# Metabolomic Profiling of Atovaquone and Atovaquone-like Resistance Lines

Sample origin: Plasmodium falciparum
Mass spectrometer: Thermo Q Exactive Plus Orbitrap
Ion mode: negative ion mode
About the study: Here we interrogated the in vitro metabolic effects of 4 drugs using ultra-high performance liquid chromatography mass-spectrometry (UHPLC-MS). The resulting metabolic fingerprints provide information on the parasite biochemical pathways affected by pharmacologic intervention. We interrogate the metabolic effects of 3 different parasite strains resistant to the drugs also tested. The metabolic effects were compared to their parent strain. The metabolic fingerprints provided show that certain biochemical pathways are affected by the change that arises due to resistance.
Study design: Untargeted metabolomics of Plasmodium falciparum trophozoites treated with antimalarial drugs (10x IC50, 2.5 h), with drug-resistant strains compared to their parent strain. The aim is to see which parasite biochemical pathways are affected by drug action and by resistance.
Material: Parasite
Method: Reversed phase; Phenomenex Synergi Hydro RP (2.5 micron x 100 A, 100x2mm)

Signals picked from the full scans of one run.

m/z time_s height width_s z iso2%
283.239 1063 7.3e4 9 - -
497.396 1063 6.6e4 14 - -
536.370 1063 4.5e4 7 - -
319.216 1064 1.2e5 11 - -
371.291 1064 6.7e4 14 - -
508.375 1064 5.7e4 5 - -
321.213 1064 4.9e4 9 - -
307.163 1064 7.6e4 6 - -
281.224 1064 6.9e4 12 - -
555.401 1064 6.2e4 7 1 -
287.178 1065 5.1e4 6 - -
360.239 1066 5.8e4 22 - -
362.272 1066 1.7e5 6 1 40
542.453 1066 1.6e5 8 1 -
584.500 1066 1.4e5 8 - -
523.411 1066 1.2e5 6 1 -
545.417 1066 7.6e4 6 - -
336.231 1066 6.9e4 8 - -
256.119 1066 6.4e4 9 - -
411.323 1066 5.4e4 11 - -
527.406 1067 3.1e5 9 1 -
601.516 1067 1.5e5 5 1 -
510.427 1067 1.0e5 6 1 -
531.437 1067 9.9e4 6 1 -
640.564 1067 8.9e4 8 1 -
396.242 1067 7.7e4 6 - -
623.498 1067 5.7e4 5 - -
541.422 1067 4.9e4 9 - -
515.406 1067 4.6e4 8 - -
583.433 1067 4.5e4 6 - -
460.364 1067 1.5e5 8 1 -
459.380 1067 1.4e5 8 1 -
549.388 1067 1.2e5 13 1 -
271.155 1067 7.4e4 10 - -
585.448 1067 5.2e4 9 - -
254.249 1067 5.2e4 8 - -
464.261 1067 4.4e4 10 - -
515.443 1068 1.5e5 8 1 -
568.506 1068 1.3e5 6 - -
567.438 1068 8.9e4 7 1 -
598.480 1068 8.1e4 9 1 -
328.286 1068 8.0e4 14 - -
555.438 1068 7.5e4 9 - -
291.171 1068 6.1e4 8 - -
495.417 1068 5.9e4 5 - -
585.504 1068 4.9e4 8 - -
339.229 1068 4.6e4 13 - -
404.286 1068 4.6e4 8 - -
326.234 1068 2.1e5 7 1 -
529.422 1068 1.9e5 12 1 -
376.307 1068 1.6e5 8 1 -
585.521 1068 1.6e5 5 1 -
607.503 1068 1.4e5 5 1 -
526.458 1068 1.0e5 8 1 -
599.464 1068 9.6e4 8 1 -
581.453 1068 8.5e4 14 - -
457.365 1068 7.6e4 16 - -
394.294 1068 6.6e4 10 - -
539.406 1068 6.2e4 8 - -
544.432 1068 5.9e4 5 - -
517.422 1068 5.4e4 7 - -
388.291 1068 5.3e4 8 - -
580.469 1068 4.9e4 8 - -
557.453 1068 4.7e4 8 - -
600.496 1068 4.6e4 7 - -
533.393 1069 2.0e5 8 1 -
320.236 1069 1.6e5 6 1 32
352.247 1069 1.4e5 9 1 -
344.280 1069 1.1e5 8 - -
342.218 1069 9.6e4 10 - -
330.265 1069 9.1e4 9 - -
528.438 1069 7.6e4 8 - -
494.433 1069 5.9e4 6 - -
494.334 1069 5.5e4 8 - -
269.151 1069 4.9e4 10 - -
456.308 1069 4.8e4 5 - -
524.406 1070 1.9e5 6 1 -
492.417 1070 1.4e5 6 1 -
499.448 1070 1.3e5 8 1 -
444.369 1070 9.2e4 8 - -
582.485 1070 7.2e4 10 - -
624.569 1070 7.0e4 7 1 -
333.195 1070 6.1e4 18 - -
597.448 1070 5.9e4 8 - -
404.300 1070 5.3e4 9 - -
541.458 1070 4.4e4 7 - -
508.412 1070 2.0e5 6 1 -
448.266 1070 1.4e5 10 1 -
314.270 1070 8.9e4 15 - -
499.412 1070 7.2e4 13 - -
383.255 1070 7.2e4 15 - -
259.122 1070 4.9e4 8 - -
370.223 1071 8.2e4 9 - -
466.351 1071 7.3e4 8 - -
338.161 1071 4.8e4 5 - -
317.208 1071 1.4e5 8 1 -
439.281 1071 1.3e5 5 - -
653.559 1071 8.2e4 7 1 -
297.131 1071 7.3e4 6 - -
284.308 1071 6.5e4 8 - -
